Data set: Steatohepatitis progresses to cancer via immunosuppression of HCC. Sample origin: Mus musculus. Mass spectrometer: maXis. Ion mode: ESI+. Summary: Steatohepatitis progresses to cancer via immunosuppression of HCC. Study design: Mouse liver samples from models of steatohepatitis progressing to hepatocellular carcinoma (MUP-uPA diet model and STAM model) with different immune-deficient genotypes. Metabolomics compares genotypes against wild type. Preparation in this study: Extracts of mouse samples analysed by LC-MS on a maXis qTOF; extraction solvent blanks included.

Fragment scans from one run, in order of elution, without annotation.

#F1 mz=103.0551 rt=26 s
77.0424 5
84.0467 6
84.9603 6
103.0550 100

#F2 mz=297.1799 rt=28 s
86.0971 4
120.0817 61
121.0840 7
131.0483 3
132.1026 26
166.0862 100
167.0878 6

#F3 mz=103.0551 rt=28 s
76.0329 9
77.0390 8
84.0836 10
95.0504 10
103.0536 100

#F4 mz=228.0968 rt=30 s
91.0550 7
97.0698 10
98.9748 9
99.0935 9
110.0719 10
112.0508 100
116.0717 7
120.0880 10
127.0900 7
132.1041 8
141.9620 6
158.1141 5
159.9738 8
162.9910 6
169.0352 9
173.0898 6
181.0224 10
184.1033 7
185.1342 9
195.1079 7
211.1087 7
211.1697 11

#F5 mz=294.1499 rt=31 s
86.0982 18
120.0816 81
129.1091 2
130.0486 3
131.0452 4
132.1033 42
136.0798 7
143.0547 2
147.0769 4
148.0615 3
149.0450 2
166.0859 100
174.9749 3
176.0272 2
182.0798 4
188.1130 3
219.0960 2
258.1390 2
276.1163 3
283.0695 2

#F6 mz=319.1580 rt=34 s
84.0821 21
110.0704 28
130.0475 13
130.0851 32
143.1168 32
147.0821 13
147.1111 26
148.0615 11
154.0817 15
160.1186 12
173.1268 30
182.0828 14
188.0679 54
198.0770 15
203.0664 14
203.0943 11
217.1187 18
229.1145 23
243.1409 12
253.0872 13
300.1919 12
317.2186 100

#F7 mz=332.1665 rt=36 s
102.0555 3
120.0813 47
121.0831 4
130.0870 2
132.1006 4
136.0604 3
150.0581 2
158.1349 2
166.0866 100
167.0955 3
204.0655 3
216.0957 3
228.1264 2
229.1178 3

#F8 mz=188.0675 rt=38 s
85.0841 5
86.0982 27
88.0389 6
98.0250 3
99.9806 4
101.1097 5
118.0183 4
118.0877 5
130.0879 11
137.1367 4
141.1067 4
142.1281 5
143.1208 9
147.1139 13
149.0989 6
158.1053 11
159.9710 5
161.0126 3
166.0844 13
179.1184 7
181.9989 4
188.0686 100

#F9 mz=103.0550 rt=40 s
88.0236 13
103.0538 100

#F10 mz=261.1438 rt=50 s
84.0461 15
84.0839 8
86.0976 74
110.0727 9
118.0846 16
120.0788 6
132.1015 10
144.1217 11
147.1110 7
148.0603 36
171.1115 13
175.1069 7
197.1310 18
200.1268 12
202.9587 7
208.1179 6
242.1456 19
243.1014 8
243.1295 38
244.1398 11
258.1508 7
261.1426 100

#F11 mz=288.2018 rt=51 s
86.1002 14
116.0760 17
129.1038 13
130.1095 13
143.1171 42
159.0681 14
161.0745 12
171.1118 34
174.0083 19
174.0435 14
175.1201 62
177.0871 37
184.1007 14
187.1094 19
216.0999 15
228.0650 14
229.1558 20
230.1006 13
258.2505 18
271.1810 17
286.1233 15
288.2012 100

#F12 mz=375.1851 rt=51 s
120.0798 55
126.0931 35
129.1028 38
147.0774 41
148.0608 32
152.0552 36
166.0826 58
171.1122 39
191.0649 30
195.0790 30
201.1193 58
212.1050 40
215.1358 42
228.1391 61
229.1144 45
243.1245 39
253.1596 28
260.1586 66
282.2581 30
286.1364 33
335.1635 41
375.1898 100

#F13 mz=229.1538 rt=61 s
116.0502 8
116.0724 10
151.9794 7
163.0218 10
166.0517 10
168.0554 8
178.1400 7
182.9880 8
183.1511 11
195.0750 10
197.1296 11
198.1178 9
204.1312 8
204.9643 9
205.0208 9
213.1161 8
221.1207 10
229.1516 100

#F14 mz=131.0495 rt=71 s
77.0415 4
84.0431 4
84.9600 16
86.0973 43
102.9683 2
103.0554 100
104.0560 3
105.0475 4
131.0482 82

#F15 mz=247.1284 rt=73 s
86.0956 33
87.0577 16
118.0895 43
130.0519 9
132.1047 46
137.1308 8
141.1006 30
143.1188 24
149.0623 7
166.0853 31
171.1127 19
176.0885 15
184.0983 16
187.1062 21
188.0687 11
200.1398 10
201.1214 30
207.1077 8
212.0903 17
229.1160 45
230.1084 9
247.1273 100

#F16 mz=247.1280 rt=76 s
84.0440 6
86.0993 20
88.0397 17
118.0871 26
132.1025 44
141.1026 20
143.1185 19
158.1001 6
166.0859 12
171.1161 16
183.1168 15
187.1049 20
189.1248 9
200.1382 7
201.1239 23
203.0524 6
205.0106 6
212.0924 21
215.1167 6
229.1187 51
230.1024 10
247.1261 100

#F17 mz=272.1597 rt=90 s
84.0839 5
116.0731 7
127.0857 49
128.0901 6
129.1006 5
135.0278 5
155.0808 60
157.0910 8
159.0258 16
173.0899 10
179.0777 6
185.1230 7
187.1080 4
201.0876 6
215.1378 46
224.9771 5
242.1391 5
247.0268 4
263.0991 5
264.1057 5
264.1499 6
272.1630 100

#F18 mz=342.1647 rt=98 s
84.0480 5
86.1003 6
116.0721 20
118.0871 7
127.0503 4
182.0798 9
187.1072 4
199.1069 43
211.1526 5
215.1395 6
216.9883 5
227.1017 100
228.1066 14
229.1133 7
245.1099 7
297.0211 4
315.0278 4
324.1467 5
325.1825 7
326.1658 6
340.1892 5
342.1635 97

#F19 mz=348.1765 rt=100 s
81.0356 23
86.0986 100
127.0524 18
143.1222 20
148.0614 19
185.0912 16
189.1196 15
201.1242 69
202.1288 23
203.0990 33
216.0991 41
217.0838 17
228.1349 49
229.1172 56
230.1229 16
231.0945 62
242.1479 17
243.1302 15
295.1663 16
329.1838 53
330.1637 22
348.1744 98

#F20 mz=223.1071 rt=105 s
84.0818 3
86.0976 5
98.0626 2
120.0817 100
121.0845 11
129.0997 11
130.1032 3
143.1143 3
149.0492 2
150.1106 3
156.1051 4
166.0875 69
167.0911 7
175.1188 3
177.1019 34
178.1121 3
179.1129 2
185.0887 2
201.1274 4
206.0950 3
214.1243 4
223.1062 79

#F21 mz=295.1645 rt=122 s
84.0475 11
84.0832 10
86.0978 100
87.1009 11
101.0721 9
116.0678 9
120.0812 55
129.0667 9
129.1011 10
130.0883 9
136.0626 47
165.0547 7
166.0876 63
177.0991 16
182.0802 18
187.1424 14
201.1217 8
223.1087 14
231.1104 9
277.1163 31
288.1486 12
295.1634 53

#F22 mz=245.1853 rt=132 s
84.0827 9
85.0303 4
86.0982 100
87.0558 2
102.0378 3
104.0451 2
129.0723 2
129.1023 12
130.0852 3
132.0987 5
147.1141 12
156.0739 3
157.1091 2
169.0953 2
175.1244 3
199.1793 7
201.1234 5
207.1119 3
227.1405 2
227.1746 2
245.1845 75

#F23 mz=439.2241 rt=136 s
84.0475 5
86.0990 8
110.0726 8
136.0771 5
143.1168 14
171.1121 18
199.1061 6
201.1244 4
213.0868 5
213.1228 9
215.1396 14
216.1451 5
229.1523 7
353.1657 4
354.1709 100
354.6755 30
355.1765 10
389.6903 8
436.7399 9
437.1963 5
437.2430 7
439.2215 22

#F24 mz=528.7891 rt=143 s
86.0977 18
129.1022 21
186.0872 9
187.1071 58
188.1117 8
197.1283 8
202.0824 9
203.1013 15
229.1537 100
230.0753 31
230.1551 21
231.0949 19
242.1495 10
300.1923 12
314.1738 9
343.1611 11
416.2548 8
471.2131 10
526.2610 12
526.7535 16
527.2617 10
528.7863 48

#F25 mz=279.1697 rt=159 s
84.0826 14
86.0983 100
109.0799 4
110.0744 5
116.0728 9
120.0813 20
122.0278 7
129.1031 15
130.0876 8
133.1079 4
143.1187 5
159.0925 8
166.0879 10
171.1107 5
172.0583 4
242.1195 4
245.1327 4
247.1689 4
271.1731 4
272.1514 4
272.1728 4
279.1682 68

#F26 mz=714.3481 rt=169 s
120.0822 19
129.1022 15
169.0953 4
173.1284 4
186.1230 16
187.1241 5
200.1368 4
217.0982 4
243.1389 6
261.1254 8
273.1497 4
367.2018 5
420.2243 6
454.2303 5
455.2324 4
499.2928 4
601.2902 4
711.3063 5
711.3687 8
712.3651 7
712.3882 7
714.3476 100

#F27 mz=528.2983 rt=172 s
86.0971 18
116.0703 9
120.0817 9
129.1030 16
147.0757 20
159.0927 11
186.0884 9
187.1058 20
200.1366 9
211.1466 11
215.1384 10
216.1012 9
227.1753 8
243.1369 9
284.1216 15
413.2430 12
415.2214 16
525.2526 8
525.7421 15
526.2527 11
526.7886 11
528.3043 100

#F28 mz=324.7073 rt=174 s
84.0833 14
86.0979 100
87.1008 7
110.0715 10
120.0815 67
129.1036 16
130.0872 12
136.0773 9
147.1145 13
179.1124 7
186.1214 12
187.1070 10
191.1183 22
199.1812 54
200.1823 14
204.1336 35
227.1747 29
228.1398 7
228.1773 10
233.1652 8
275.1719 28
324.7103 27

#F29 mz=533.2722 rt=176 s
86.0992 20
116.0729 16
120.0821 24
129.1043 44
156.0790 8
157.0983 26
173.1350 7
215.1404 9
217.0981 15
234.1227 26
263.1408 12
271.1407 49
300.1554 8
319.1389 7
377.1816 15
390.2109 27
391.2106 9
418.2065 100
419.2122 16
530.2857 19
531.2729 19
533.2751 53

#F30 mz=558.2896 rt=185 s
86.0979 45
104.0536 21
116.0721 12
127.0855 10
129.1029 10
183.1131 10
197.1291 10
201.1239 22
215.1404 22
229.1556 24
230.1576 9
245.1160 9
247.1168 10
286.1745 12
296.1996 14
302.1458 10
314.2042 15
445.2483 32
555.7827 11
556.2792 16
556.3346 17
558.2919 100
